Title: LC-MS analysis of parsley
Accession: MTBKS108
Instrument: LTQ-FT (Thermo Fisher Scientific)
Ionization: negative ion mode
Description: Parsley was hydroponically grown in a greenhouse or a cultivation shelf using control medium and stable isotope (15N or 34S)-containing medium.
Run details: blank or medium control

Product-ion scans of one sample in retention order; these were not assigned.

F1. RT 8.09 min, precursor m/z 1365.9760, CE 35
> 1005.889/18.8
> 1105.844/19.1
> 1205.810/100.0

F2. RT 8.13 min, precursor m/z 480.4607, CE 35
> 204.906/42.7
> 205.894/30.7
> 335.011/21.9
> 346.700/20.2
> 361.786/42.5
> 407.761/18.4
> 433.916/100.0
> 435.846/35.7
> 437.106/15.0
> 456.852/84.6
> 461.948/73.8
> 462.722/70.0
> 470.864/47.7

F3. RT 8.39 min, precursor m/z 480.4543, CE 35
> 337.028/16.4
> 405.061/30.2
> 406.039/30.8
> 434.171/63.3
> 434.860/50.7
> 436.025/100.0
> 437.100/20.1
> 453.430/47.0
> 456.530/15.2
> 461.869/91.6
> 462.535/43.8
> 465.993/21.8

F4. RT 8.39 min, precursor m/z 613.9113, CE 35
> 468.010/7.3
> 521.955/22.5
> 555.578/5.4
> 567.114/12.1
> 567.764/40.3
> 569.686/41.8
> 590.289/100.0
> 595.313/5.1
> 603.954/5.7

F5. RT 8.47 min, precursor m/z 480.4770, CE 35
> 390.120/68.4
> 395.796/46.9
> 417.980/53.4
> 434.016/93.5
> 434.781/68.4
> 435.880/52.2
> 452.145/33.6
> 457.940/84.4
> 461.733/100.0
> 463.077/73.7

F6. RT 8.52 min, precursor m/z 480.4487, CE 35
> 199.777/12.3
> 433.784/44.1
> 435.705/6.9
> 452.272/14.1
> 457.265/100.0
> 457.912/11.4
> 462.825/26.4

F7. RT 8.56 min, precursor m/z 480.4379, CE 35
> 422.115/20.9
> 434.018/76.4
> 443.742/29.5
> 446.952/20.8
> 451.662/11.8
> 457.462/13.8
> 461.825/100.0
> 462.951/28.9
> 467.179/33.2
> 471.362/75.0

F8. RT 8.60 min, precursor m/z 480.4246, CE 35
> 335.071/45.9
> 433.683/85.8
> 435.114/52.1
> 437.235/20.5
> 457.202/85.4
> 461.811/100.0

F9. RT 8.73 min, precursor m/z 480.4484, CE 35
> 372.175/12.9
> 387.827/10.4
> 391.006/13.7
> 391.711/25.0
> 396.372/21.0
> 406.725/12.0
> 408.365/13.6
> 415.966/13.6
> 418.850/17.7
> 434.839/36.6
> 436.667/37.0
> 457.974/16.9
> 461.884/100.0
> 464.712/14.4

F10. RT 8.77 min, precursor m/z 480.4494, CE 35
> 334.969/21.9
> 389.712/29.5
> 406.082/47.1
> 424.661/21.6
> 434.386/28.0
> 435.752/20.1
> 444.168/94.6
> 447.855/100.0
> 458.075/47.1
> 461.665/82.0

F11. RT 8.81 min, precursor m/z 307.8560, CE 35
> 217.971/3.7
> 220.086/3.4
> 261.039/4.9
> 263.933/100.0
> 290.006/2.8

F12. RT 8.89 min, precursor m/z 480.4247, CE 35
> 335.080/26.4
> 392.294/22.9
> 398.919/14.8
> 434.019/62.5
> 434.796/60.1
> 436.950/91.9
> 448.780/71.1
> 449.672/11.3
> 450.762/71.4
> 457.449/10.1
> 461.950/50.9
> 462.905/100.0
> 470.891/92.8

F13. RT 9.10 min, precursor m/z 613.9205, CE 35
> 467.929/48.8
> 479.748/42.6
> 540.027/10.9
> 549.700/11.4
> 557.822/12.9
> 568.053/22.5
> 596.565/15.2
> 604.425/100.0

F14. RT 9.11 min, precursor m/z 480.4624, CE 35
> 369.164/9.9
> 390.946/26.5
> 405.113/7.8
> 406.700/8.5
> 433.815/38.4
> 435.784/17.9
> 436.692/24.0
> 448.472/7.1
> 457.218/19.3
> 458.104/24.7
> 460.723/7.2
> 461.817/100.0
> 464.904/14.9
> 470.902/11.2

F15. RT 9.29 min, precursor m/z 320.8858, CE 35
> 175.049/31.1
> 274.337/4.3
> 274.973/10.4
> 276.820/100.0

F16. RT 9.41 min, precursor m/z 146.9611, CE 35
> 102.900/100.0
> 118.912/12.5

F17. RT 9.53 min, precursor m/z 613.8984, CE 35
> 468.207/27.6
> 523.654/30.6
> 568.155/48.2
> 569.429/14.9
> 570.783/24.5
> 579.939/100.0
> 590.623/52.4
> 591.259/23.3
> 592.177/31.6
> 596.064/21.9
> 604.395/45.6

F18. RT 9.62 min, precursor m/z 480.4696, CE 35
> 405.095/99.6
> 406.265/58.9
> 406.890/40.6
> 407.996/86.8
> 421.676/45.8
> 435.068/53.8
> 437.028/40.6
> 453.152/48.6
> 453.803/82.6
> 461.763/95.9
> 462.400/49.9
> 463.030/100.0
> 472.401/60.7

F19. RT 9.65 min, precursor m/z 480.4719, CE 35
> 316.811/17.6
> 335.083/10.1
> 392.282/58.6
> 422.262/9.1
> 434.740/72.8
> 435.732/16.8
> 436.981/100.0
> 444.223/8.3
> 449.908/47.1
> 451.687/12.5
> 457.016/70.5
> 462.737/26.6
> 471.900/12.7

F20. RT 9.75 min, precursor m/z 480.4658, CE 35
> 334.189/24.7
> 390.834/21.0
> 392.746/15.9
> 412.866/75.9
> 433.820/84.8
> 437.031/27.7
> 450.312/19.8
> 457.059/100.0
> 462.519/21.0

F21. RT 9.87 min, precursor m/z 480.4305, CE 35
> 248.296/52.9
> 333.876/38.8
> 345.022/18.4
> 435.016/91.6
> 435.952/100.0
> 440.362/26.1
> 445.246/37.9
> 461.944/30.8
> 470.729/23.4

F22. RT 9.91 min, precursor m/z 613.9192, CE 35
> 467.548/26.9
> 476.212/15.2
> 553.284/37.3
> 567.581/81.3
> 569.907/44.4
> 577.424/68.1
> 578.127/22.9
> 579.620/29.4
> 591.073/20.6
> 595.465/55.8
> 603.827/17.8
> 605.366/100.0

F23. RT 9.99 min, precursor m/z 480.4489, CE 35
> 369.019/7.2
> 391.111/28.6
> 392.334/15.1
> 393.050/16.1
> 408.858/31.2
> 412.827/22.9
> 418.736/11.5
> 422.727/8.3
> 433.914/36.5
> 435.057/21.7
> 459.364/35.2
> 461.765/100.0
> 462.564/7.3
> 471.367/20.2

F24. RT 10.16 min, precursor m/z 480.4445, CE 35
> 317.779/16.8
> 412.998/21.7
> 417.347/12.0
> 431.698/25.4
> 435.942/24.2
> 436.870/46.5
> 450.662/16.8
> 457.473/89.5
> 461.820/100.0
> 463.030/43.9

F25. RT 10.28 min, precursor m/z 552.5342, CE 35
> 400.095/15.8
> 478.192/14.6
> 483.750/34.4
> 505.656/70.0
> 507.112/40.2
> 516.282/41.3
> 523.436/10.0
> 527.806/34.7
> 528.785/19.3
> 529.497/23.9
> 533.987/89.0
> 543.115/40.1
> 543.992/100.0

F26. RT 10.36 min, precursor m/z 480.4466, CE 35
> 343.381/26.6
> 390.870/10.1
> 406.084/25.5
> 412.898/75.2
> 433.973/100.0
> 451.939/14.8
> 457.262/35.0

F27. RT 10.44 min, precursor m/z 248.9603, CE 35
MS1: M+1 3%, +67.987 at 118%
> 112.898/100.0
> 180.988/25.1

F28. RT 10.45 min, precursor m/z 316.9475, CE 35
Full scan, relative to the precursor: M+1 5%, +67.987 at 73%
> 112.996/6.5
> 180.985/16.0
> 248.896/100.0

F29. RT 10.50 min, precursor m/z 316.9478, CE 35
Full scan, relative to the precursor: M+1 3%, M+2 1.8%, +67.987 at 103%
> 112.940/6.7
> 181.013/17.2
> 248.882/100.0

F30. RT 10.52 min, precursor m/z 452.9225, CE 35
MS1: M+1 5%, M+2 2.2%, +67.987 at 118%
> 248.976/11.9
> 316.820/100.0
> 384.629/36.0

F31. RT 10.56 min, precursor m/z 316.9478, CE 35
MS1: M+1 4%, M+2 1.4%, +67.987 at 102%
> 112.961/6.3
> 181.035/17.7
> 248.887/100.0

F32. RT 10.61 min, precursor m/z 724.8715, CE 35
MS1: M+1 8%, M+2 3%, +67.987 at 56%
> 248.884/2.1
> 316.817/9.5
> 384.712/7.5
> 452.695/40.2
> 520.076/2.4
> 520.752/24.7
> 588.575/100.0
> 655.954/4.8
> 656.572/18.3

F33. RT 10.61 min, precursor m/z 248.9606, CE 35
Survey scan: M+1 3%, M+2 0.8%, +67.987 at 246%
> 112.923/100.0
> 180.958/22.0

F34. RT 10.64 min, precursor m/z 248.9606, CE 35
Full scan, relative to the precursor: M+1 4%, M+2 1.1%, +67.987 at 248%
> 112.991/100.0
> 180.912/23.4

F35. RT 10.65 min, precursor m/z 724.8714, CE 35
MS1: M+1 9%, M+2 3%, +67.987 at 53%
> 248.841/2.0
> 316.958/7.6
> 384.713/6.4
> 452.749/48.2
> 520.618/31.3
> 588.001/8.7
> 588.615/100.0
> 656.678/22.2

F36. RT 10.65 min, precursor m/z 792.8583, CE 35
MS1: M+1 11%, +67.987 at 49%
> 316.954/4.6
> 384.788/14.2
> 452.769/16.0
> 520.135/11.3
> 520.779/75.4
> 588.544/58.8
> 656.453/100.0
> 724.367/25.9

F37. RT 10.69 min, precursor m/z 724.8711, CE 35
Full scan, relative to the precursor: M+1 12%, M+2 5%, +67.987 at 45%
> 316.949/10.5
> 384.747/7.1
> 452.691/46.9
> 520.688/30.4
> 588.632/100.0
> 656.437/32.2
> 657.087/2.1

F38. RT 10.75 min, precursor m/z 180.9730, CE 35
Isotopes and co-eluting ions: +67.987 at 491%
> 112.961/100.0
> 136.952/3.3

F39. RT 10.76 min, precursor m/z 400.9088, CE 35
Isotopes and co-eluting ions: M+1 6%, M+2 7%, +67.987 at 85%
> 181.072/2.9
> 249.004/30.0
> 265.174/4.0
> 316.927/100.0
> 329.017/2.3
> 332.988/82.9
> 346.998/4.1
> 354.940/42.7
> 356.824/20.6
> 378.835/3.2

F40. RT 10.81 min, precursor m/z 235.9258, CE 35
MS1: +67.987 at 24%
> 145.929/100.0
> 191.861/37.0
> 220.963/8.8

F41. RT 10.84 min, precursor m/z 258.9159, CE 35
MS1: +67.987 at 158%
> 190.937/100.0
> 213.030/7.0
> 215.018/10.8
> 240.990/5.6

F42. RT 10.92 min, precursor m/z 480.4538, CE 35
> 281.269/34.1
> 376.744/100.0
> 390.821/37.9
> 395.987/40.5
> 411.974/56.4
> 413.095/37.2
> 434.486/96.8
> 461.748/53.3

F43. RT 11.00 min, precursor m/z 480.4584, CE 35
> 292.846/13.3
> 363.878/13.2
> 390.032/9.9
> 390.939/19.0
> 391.756/14.4
> 396.070/11.2
> 405.939/12.1
> 413.080/9.9
> 433.868/25.7
> 435.042/14.2
> 461.759/100.0
> 462.914/47.9

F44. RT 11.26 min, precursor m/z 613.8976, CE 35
> 477.691/33.4
> 523.999/75.3
> 529.549/100.0
> 556.740/38.4
> 557.447/29.6
> 568.810/47.8
> 569.506/60.0
> 570.486/79.2
> 592.151/19.5
> 596.247/35.7
> 604.646/43.7

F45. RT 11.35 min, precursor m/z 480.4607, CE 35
> 333.901/39.6
> 350.739/22.1
> 375.098/15.1
> 433.807/68.1
> 434.735/35.3
> 436.969/23.5
> 451.935/40.4
> 461.848/71.9
> 462.663/100.0

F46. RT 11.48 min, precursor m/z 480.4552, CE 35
> 207.169/8.6
> 346.931/16.5
> 424.018/10.9
> 433.855/55.9
> 434.961/51.7
> 441.145/11.9
> 442.665/100.0
> 470.767/20.9

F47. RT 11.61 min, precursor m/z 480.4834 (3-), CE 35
> 169.171/15.4
> 299.942/40.5
> 389.863/39.2
> 390.946/15.4
> 392.879/36.4
> 417.199/19.4
> 418.923/31.3
> 433.934/29.7
> 437.130/20.7
> 446.392/23.4
> 458.318/46.5
> 461.646/100.0
> 462.845/77.6
> 471.324/77.3

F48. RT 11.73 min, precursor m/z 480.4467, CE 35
> 228.085/24.0
> 412.065/16.5
> 435.799/16.3
> 445.088/18.6
> 457.190/38.6
> 461.740/81.5
> 463.060/20.7
> 470.940/100.0

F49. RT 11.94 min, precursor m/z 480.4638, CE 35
> 319.133/15.9
> 335.002/45.4
> 390.715/35.3
> 405.950/55.5
> 412.093/38.2
> 433.816/62.6
> 434.938/71.2
> 447.972/21.7
> 452.694/25.4
> 457.255/59.0
> 461.839/100.0
> 462.974/20.7
> 470.978/28.2
> 471.826/79.9

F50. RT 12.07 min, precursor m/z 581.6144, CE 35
> 281.186/33.9
> 474.876/31.1
> 490.911/8.7
> 508.134/18.4
> 512.892/14.2
> 523.777/11.6
> 535.351/100.0
> 544.014/9.9
> 548.117/10.8
> 549.496/37.6
> 563.858/34.4

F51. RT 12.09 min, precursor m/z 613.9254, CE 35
> 567.390/17.2
> 570.196/30.1
> 592.123/10.2
> 596.070/100.0

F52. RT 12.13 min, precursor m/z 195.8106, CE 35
> 73.948/29.1
> 107.914/17.3
> 131.034/56.4
> 164.879/12.8
> 168.876/64.5
> 177.020/100.0

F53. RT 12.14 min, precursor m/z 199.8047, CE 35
> 152.949/36.8
> 155.045/89.6
> 167.150/17.2
> 171.120/48.9
> 180.984/100.0
> 181.964/29.0
> 184.958/26.4
> 185.802/9.4

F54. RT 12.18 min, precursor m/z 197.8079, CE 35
> 135.901/13.1
> 152.999/100.0
> 153.860/18.9
> 168.084/14.2
> 168.878/15.0
> 179.091/64.3
> 179.940/17.0

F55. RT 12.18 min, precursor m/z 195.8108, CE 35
> 131.008/100.0
> 142.839/13.2
> 148.968/38.8
> 149.909/25.6
> 151.101/78.6
> 151.923/72.3
> 153.117/41.6
> 159.045/21.2
> 160.914/34.6
> 167.092/18.7
> 178.096/20.0

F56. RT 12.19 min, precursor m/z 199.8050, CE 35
> 94.884/9.9
> 99.090/5.5
> 111.024/9.7
> 123.048/6.3
> 139.023/37.8
> 153.082/12.4
> 155.199/100.0
> 171.173/5.4
> 172.093/11.5
> 181.196/52.5
> 182.000/6.8

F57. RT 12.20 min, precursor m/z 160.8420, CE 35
> 101.964/49.3
> 131.839/53.0
> 132.909/60.6
> 133.874/45.6
> 141.995/100.0

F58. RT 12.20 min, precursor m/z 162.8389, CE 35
> 89.997/5.4
> 94.948/5.9
> 100.026/10.5
> 102.909/4.0
> 109.041/6.3
> 113.887/12.6
> 117.899/9.0
> 119.054/100.0
> 135.040/22.3
> 142.991/10.0
> 144.031/64.7
> 145.085/22.6

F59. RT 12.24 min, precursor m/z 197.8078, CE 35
> 133.949/36.4
> 138.024/32.2
> 152.917/100.0
> 154.053/81.9
> 162.915/50.6
> 179.146/12.8
> 180.021/29.2

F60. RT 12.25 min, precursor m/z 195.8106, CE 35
> 80.943/23.1
> 129.141/20.1
> 130.059/18.1
> 131.011/100.0
> 135.161/24.8
> 140.939/64.0
> 152.935/58.3
> 158.939/13.0
> 176.962/43.3
